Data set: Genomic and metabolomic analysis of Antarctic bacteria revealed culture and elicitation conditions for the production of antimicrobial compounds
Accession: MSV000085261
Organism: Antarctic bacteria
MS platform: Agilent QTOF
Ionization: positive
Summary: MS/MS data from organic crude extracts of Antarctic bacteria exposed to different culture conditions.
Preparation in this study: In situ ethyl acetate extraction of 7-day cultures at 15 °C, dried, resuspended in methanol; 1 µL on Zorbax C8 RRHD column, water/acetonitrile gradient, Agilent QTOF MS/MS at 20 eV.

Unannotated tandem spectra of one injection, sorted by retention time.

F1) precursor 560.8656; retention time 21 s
strong (>30%): 90.9739
medium (5-30%): 64.9763 103.9821 160.9445
weak (<5%): 118.9703

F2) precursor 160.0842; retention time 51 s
strong (>30%): 51.0114 52.0066 63.0098 77.0215 89.0192
medium (5-30%): 50.0040 53.0262 61.9880 62.0012 64.0077 65.0230 73.9981 74.9929 75.0044 76.0023 77.9801 78.0167 90.0264 91.0198 94.0229 103.0164 104.0354 114.0080 130.0359 133.0458
weak (<5%): 60.9748 66.0350 131.0186

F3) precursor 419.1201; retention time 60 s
strong (>30%): 56.9533
medium (5-30%): 80.9851 98.9552 100.9706 124.9654
weak (<5%): 54.9717 81.9878 86.9548 101.9710 114.9438 125.9757 144.9284 180.0463 193.9577 288.0828

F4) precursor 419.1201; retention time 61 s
strong (>30%): 56.9527
medium (5-30%): 80.9836 98.9537 100.9694 124.9653
weak (<5%): 54.9735 99.9611 142.9689

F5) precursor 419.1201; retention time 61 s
strong (>30%): 56.9644
medium (5-30%): 81.0002 98.9753 100.9895 124.9918
weak (<5%): 70.9560 82.9798 84.9910 101.9941 142.9973

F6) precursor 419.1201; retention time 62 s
strong (>30%): 56.9642
medium (5-30%): 81.0002 98.9736 100.9904 124.9903
weak (<5%): 54.9833 82.0032 82.9806 97.9657 101.9954 125.9886

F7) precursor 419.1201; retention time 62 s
strong (>30%): 56.9640
medium (5-30%): 81.0007 98.9734 100.9892 124.9898
weak (<5%): 77.0404 102.9841 120.0479 143.0062 211.9787 236.0951

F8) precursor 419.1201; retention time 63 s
strong (>30%): 56.9581 100.9784
medium (5-30%): 80.9912 98.9647 124.9745
weak (<5%): 68.0378 96.9826 101.0267 142.9834 144.0587 171.0725

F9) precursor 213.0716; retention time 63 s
strong (>30%): 77.0287 115.0382 116.0306
medium (5-30%): 51.0158 58.9854 63.0160 65.0311 68.0070 78.0338 79.0317 89.0270 90.0358 98.9450 114.0167 116.0417 128.0382 142.0446 154.0401 167.0534 168.0649
weak (<5%): 81.0454 180.0648

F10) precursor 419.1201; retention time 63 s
strong (>30%): 56.9590
medium (5-30%): 80.9924 98.9651 100.9812 124.9768
weak (<5%): 54.9810 58.9641 102.9780 126.9783 141.9657 142.9812 167.0433 186.9812 194.0730 199.9582 206.0685 222.7828

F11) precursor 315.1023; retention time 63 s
strong (>30%): 57.0509 60.9798 66.9957 70.0591 77.0297 86.9946 89.0271 90.0373 91.0429 92.0156 101.0286 103.0461 117.0436 127.0376 132.0691 145.0339 150.0195 167.0419 168.0585 178.0414 193.0341 207.0753 219.0672
medium (5-30%): 83.9891 93.0463 120.0403 181.0620 254.0572

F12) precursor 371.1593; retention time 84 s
strong (>30%): 54.0328 77.0365 99.0012 103.0570 106.0010 115.0492 129.0687 154.0669 250.0723 308.1431
medium (5-30%): 110.0294 128.0687 131.0636 160.0719 182.0630 196.0658 217.1011 254.0743

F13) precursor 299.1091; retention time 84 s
strong (>30%): 63.0221 77.0362 90.0308 127.0535 128.0490 154.0644 254.0958
medium (5-30%): 67.0043 92.0268 101.0357 103.0603 107.0578 117.0509 140.0481 142.0498 143.0677 152.0594 176.0526 190.0596 200.0455 215.0753 226.0692 229.0692 242.0724 243.0910 252.0611 255.0885
weak (<5%): 213.0696

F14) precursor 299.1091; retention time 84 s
strong (>30%): 51.0218 90.0322 115.0469 127.0535 128.0501 154.0641 187.0506 195.0655 240.0682 241.0798 242.0770 253.0780 255.0833 284.0905
medium (5-30%): 79.0492 89.0335 141.0524 143.0685 157.0556 168.0664 190.0687 217.0909 218.0903 227.0705 238.0542 247.0767 254.0896 266.0791

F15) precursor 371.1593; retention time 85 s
strong (>30%): 67.0255 85.0430 104.9851 172.0052
medium (5-30%): 54.9943 55.0345 65.0111 69.0436 70.0411 77.0060 93.0176 95.0456 127.0012 128.0071 129.9836 130.0131 131.0259 141.0070 142.0156 143.0094 150.9912 153.9982 159.0048 166.9996 171.0189 182.0073 210.9980 221.0230

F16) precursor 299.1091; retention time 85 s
strong (>30%): 65.0089 72.9293 77.0048 79.0223 89.9787 91.0153 98.9335 115.0085 117.0076 127.0026 128.0040 129.0124 139.0241 156.0184 172.0063 181.0004 183.9914 195.0051 199.9678 202.9886 216.9986 239.9776 255.0015 255.9872 271.9707
medium (5-30%): 115.9964 180.0075 253.9877

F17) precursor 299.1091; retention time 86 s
strong (>30%): 51.0014 77.0074 91.0147 103.0099 107.0005 130.0098 131.0126 151.9987
medium (5-30%): 60.9841 70.9291 72.9117 104.0183 104.0644 114.9867 115.0078 117.0062 127.0073 153.0099 154.0031 174.9105 180.0088 181.0014 201.9879 220.0139 242.9851 253.9870 257.0156 273.9984

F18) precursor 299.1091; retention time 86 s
strong (>30%): 77.0065 103.0107 130.0112
medium (5-30%): 65.0104 70.0327 74.9950 78.0098 84.0452 90.0030 91.0147 101.9996 107.0067 115.0081 119.0164 127.9967 131.0082 138.9948 154.0027 154.0247 167.0068 169.9833 184.0220 226.9663 240.0219 268.9638 269.9662
weak (<5%): 117.0030 151.9935

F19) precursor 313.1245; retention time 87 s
strong (>30%): 67.0434 77.0307 82.0514 83.0007 114.0282 128.0370 128.0476 140.0478 159.0417 166.0549
medium (5-30%): 94.0551 106.0541 115.0385 116.0384 130.0467 139.0410 157.0639 225.0461
weak (<5%): 254.0607

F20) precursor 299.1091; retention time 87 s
strong (>30%): 77.0304 103.0423 130.0503
medium (5-30%): 53.0342 55.9302 65.0296 70.0580 86.0037 115.0371 117.0462 128.0372 128.0484 140.0327 145.0435 179.0362 214.0366 219.0173
weak (<5%): 67.0426 91.0394 104.0458 108.0323 118.0583 131.0496 152.0392 156.0559 183.0519 198.0741 201.0437

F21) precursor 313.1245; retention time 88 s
strong (>30%): 68.0223 129.0655
medium (5-30%): 115.0581 156.0715
weak (<5%): 178.0762

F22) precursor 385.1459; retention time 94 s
strong (>30%): 86.9735 116.0149 158.0114 174.0102 184.0219 206.0239 270.0110 318.0366
medium (5-30%): 53.0244 69.9737 103.0238 115.0168 128.0273 144.0010 155.0417 172.0288 199.0049 206.0384 208.0425 284.0328

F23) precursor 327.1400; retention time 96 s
strong (>30%): 55.9333 59.0083 69.0691 73.0616 77.0408 79.0500 127.0533 128.0609 158.0569 159.0707 169.0802
medium (5-30%): 56.9646 172.0758 280.0886

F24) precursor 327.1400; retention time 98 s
strong (>30%): 77.0283 78.0368 89.0247
medium (5-30%): 55.0109 55.9288 56.9328 79.0432 116.0356 117.0541 127.0382 129.0483 130.0472 141.0339 166.0330 173.0640 183.0479 185.0510 186.0687 187.0742 224.0681 254.0597 296.0810
weak (<5%): 166.0463

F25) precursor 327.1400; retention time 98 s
strong (>30%): 55.0453 66.0249 78.0300 81.0582 83.9807 91.0461 115.0435 116.0348 162.9821 169.0666 194.0560
medium (5-30%): 55.0106 56.9365 80.0500 92.9883 103.0391 109.0504 135.0860 140.0290 141.0553 144.0698 152.0507 184.0633 241.0737 251.0526 278.0660

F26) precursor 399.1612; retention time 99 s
strong (>30%): 55.0474 86.0226 119.0173 128.0332 188.0518
medium (5-30%): 68.9870 70.9495 77.0316 79.0294 79.0435 95.0529 106.0504 120.0272 131.0426 141.0560 143.0482 144.0217 144.0632 145.0484 161.0402 183.0468 184.0490 195.0446 200.0453 206.0629 229.0523 274.0735 315.0655

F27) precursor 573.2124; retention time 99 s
strong (>30%): 55.0490 57.0636 69.0273 83.0281 83.0377 103.0309 129.0502 130.0470 154.0284 158.0441 195.0793 212.0508 213.2097 277.0695 285.0609
medium (5-30%): 81.0582 121.0532 148.0557 170.0391 184.0073 186.0653 204.0453 214.0569 265.0540 270.0705 280.0631 347.0733 394.1132

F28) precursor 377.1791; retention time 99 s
strong (>30%): 55.0478 69.0246
medium (5-30%): 56.0516 59.0417 70.0261 83.0400 87.0333 88.0375 167.0546
weak (<5%): 51.0161 53.0342 55.0114 55.0208 77.0313 84.0442 91.0446 101.0516 104.0382 109.0621 116.0384 117.0384 126.0674 128.0389 130.0543 140.0370 153.0556 158.0400 196.0480

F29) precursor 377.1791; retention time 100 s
strong (>30%): 55.0477 69.0251
medium (5-30%): 56.0508 59.0429 83.0407 127.9891
weak (<5%): 55.0108 65.0309 68.0455 70.0302 87.0384 91.0417 101.0482 105.0600 117.0415 123.0374 129.0547 142.0506 144.0588 145.0650 156.0436 161.0840 165.0544 196.0614 218.9819 221.0560 229.0482 240.0496

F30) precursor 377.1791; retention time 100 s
strong (>30%): 55.0475 69.0255
medium (5-30%): 56.0499 59.0424 83.0384 87.0312 183.0436
weak (<5%): 52.0188 53.0336 60.0499 65.0311 70.0280 70.0599 88.0382 102.0161 105.0596 144.0598 146.0632 153.0469 158.0395 158.9498 159.0534 168.0605 170.0451 198.0446 214.0580 214.1084 270.0606

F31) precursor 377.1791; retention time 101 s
strong (>30%): 55.0467 69.0237
medium (5-30%): 57.0245 59.0413 70.0278 83.0359 84.0390 92.0382 130.0484 138.0032
weak (<5%): 55.0088 77.0238 78.0196 89.0282 101.0250 105.0196 114.0195 142.0463 143.0488 154.0466 159.0400 167.0499 173.0484 198.0491 204.1148 206.0375 210.0713 218.0626

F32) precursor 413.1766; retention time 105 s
strong (>30%): 55.0148 67.0559 79.0525 96.0778 105.0282 117.0658 158.1038 197.0759 213.1707 232.0981 282.0886
medium (5-30%): 82.0400 167.0701 184.0782 198.0804 308.1106
weak (<5%): 281.1051

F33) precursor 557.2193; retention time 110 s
strong (>30%): 69.0264 127.0248 144.0274 178.0425
medium (5-30%): 65.0172 96.0133 109.0098 127.0065 128.0440 129.0279 130.0566 149.0069 173.0694 195.0392 239.0127 273.0793

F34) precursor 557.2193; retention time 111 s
strong (>30%): 69.0337 87.0479 129.0362 142.0603 152.0628 153.0420 195.0595 299.0998 379.1026
medium (5-30%): 65.0238 70.0353 72.0401 82.9945 85.0210 96.0561 109.0125 164.0864 171.0384
weak (<5%): 164.1007

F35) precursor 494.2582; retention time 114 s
strong (>30%): 69.0257 69.0615
medium (5-30%): 73.0562 87.0338 97.0529
weak (<5%): 55.0483 59.0425 70.0283 70.0645 71.0266 83.0377 115.0630 144.0293 173.0686 184.0580 196.0256 263.0434

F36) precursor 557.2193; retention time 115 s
strong (>30%): 65.0316 88.0658 92.0486 109.0098 117.0436 128.0373 128.9937 131.0714 135.0838 144.0660 155.0573 159.0419 172.0557 198.0677 210.0677 237.0781
medium (5-30%): 110.0536 115.0418 184.0604 204.0477 211.0305 223.0624 283.0681 301.0582 310.0759 320.0915 339.0794 359.1039

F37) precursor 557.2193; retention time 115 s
strong (>30%): 98.0567 105.0608 132.0293 144.0256 147.0376 152.9817 154.0494 156.0634 158.0486 159.0529 160.0588 168.0476 169.0567 172.0556 173.0608 178.0619 179.0609 212.0386 216.0519 236.0757 247.0771
medium (5-30%): 127.0094 174.0611 214.0178 220.0321 267.0876 284.0724 321.0713

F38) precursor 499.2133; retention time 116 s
strong (>30%): 57.0651 79.0450 83.0401 91.0448 100.9808 105.0564 107.0324 107.0454 121.0477 128.0343 136.0435 137.0076 142.0578 158.0495 159.0489 178.0463 184.0495 204.1106 209.0584 210.0594 218.0524
medium (5-30%): 59.0439 69.0616 146.0451 154.0576 246.9711 326.9897 437.0651

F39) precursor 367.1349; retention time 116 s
strong (>30%): 53.0310 55.0107 79.0447 95.0394 105.0556 115.0382 128.0424 129.0885 130.0459 144.0253 152.0425 159.0464 165.0500 172.0524 308.0777
medium (5-30%): 77.0309 105.0201 107.0334 131.0331 131.0510 151.0300 158.0391 177.0386 178.0606 207.0432 241.0689 281.0479 292.0737

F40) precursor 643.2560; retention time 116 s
strong (>30%): 195.0421 281.0639
medium (5-30%): 57.0252 87.0306 95.0736 99.0693 109.0128 117.0433 121.0904 127.0179 135.0113 145.0546 155.0596 172.0514 197.0182 198.0278 210.0646 219.0951 249.0871 250.0351 281.1006 282.0652 283.0644 299.0765 325.0679 377.1820
weak (<5%): 213.0545 424.8575

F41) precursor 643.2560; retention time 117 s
strong (>30%): 129.0164 195.0414 213.0487 281.0673 282.0695
medium (5-30%): 69.0243 87.0358 109.0087 127.0174 130.0507 159.1772 167.0634 196.0411 200.0456 211.0296 214.0493 223.0952 253.0631 271.0501 299.0800 351.0652 367.0835
weak (<5%): 283.0012 395.0348

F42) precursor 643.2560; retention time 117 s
strong (>30%): 195.0616 281.0984
medium (5-30%): 59.0474 65.0212 69.0341 82.9958 85.0273 109.0239 127.0335 129.0451 169.0825 171.0201 175.0399 196.0706 197.0307 197.0596 213.0725 215.0430 282.0975 299.1086
weak (<5%): 55.0537 159.0676 214.0817 255.0875 300.1032 320.1151

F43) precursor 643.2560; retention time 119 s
strong (>30%): 195.0589 281.0938
medium (5-30%): 69.0320 91.0485 109.0240 110.0184 130.0334 139.0344 188.0638 196.0564 213.0646 213.0934 235.0899 282.1105 299.1073 305.1075 368.1490 443.1769
weak (<5%): 127.0300 185.0743 197.0622 213.2245

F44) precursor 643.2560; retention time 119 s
strong (>30%): 195.0420 281.0662
medium (5-30%): 69.0244 127.0214 128.0061 131.0537 196.0460 197.0105 213.0584 223.0440 282.0751 299.0739 301.0832
weak (<5%): 368.1057

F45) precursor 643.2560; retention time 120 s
strong (>30%): 195.0424 281.0618
medium (5-30%): 69.0280 127.0251 128.0090 144.0602 145.0527 169.0181 171.0172 173.0288 212.0806 213.0529 214.0573 236.0397 282.0852 297.0735

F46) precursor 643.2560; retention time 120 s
strong (>30%): 109.0146 195.0396
medium (5-30%): 69.0261 87.0331 110.0187 127.0217 196.0472 197.0598 200.0516 213.0434 281.0676 281.0985 285.0717

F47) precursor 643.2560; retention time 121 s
strong (>30%): 91.0397 122.0777 132.0731 195.0349 260.0911 320.0635
medium (5-30%): 69.0251 127.0395 165.0502 184.0540 186.0294 195.0510 196.0499 198.0692 213.0574 234.0647 277.0986 281.0608 296.0719 322.0575 463.0965

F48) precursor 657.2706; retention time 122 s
strong (>30%): 55.0496 69.0249 127.0215 195.0396 214.0508 281.0665
medium (5-30%): 101.0480 109.0121 133.0373 158.0411 168.0613 196.0456 198.0452 209.0533 272.0804 295.0848 299.0907 300.0841 347.0671 351.1004 390.0615 408.1022 415.1015
weak (<5%): 161.0627 467.1293

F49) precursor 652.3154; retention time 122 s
strong (>30%): 69.0257
medium (5-30%): 70.0283 83.0391 87.0334
weak (<5%): 55.0479 101.0488

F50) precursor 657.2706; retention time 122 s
strong (>30%): 195.0401 281.0680
medium (5-30%): 69.0215 105.0208 109.0165 128.9687 135.0294 159.0459 209.0526 210.0299 222.0675 238.0523 238.0990 282.0651 295.0774 295.0950 322.0886 366.1022

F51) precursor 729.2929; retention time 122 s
strong (>30%): 195.0419 281.0714
medium (5-30%): 69.0249 87.0336 109.0129 127.0295 196.0469 213.0503 282.0708 283.0692 299.0779 367.0922
weak (<5%): 84.9830 111.0006 126.9751 131.0591 172.0300 173.0255 173.0707 174.0202 196.0255 197.0454 205.0703 300.0823 368.0901 385.1102 453.1176
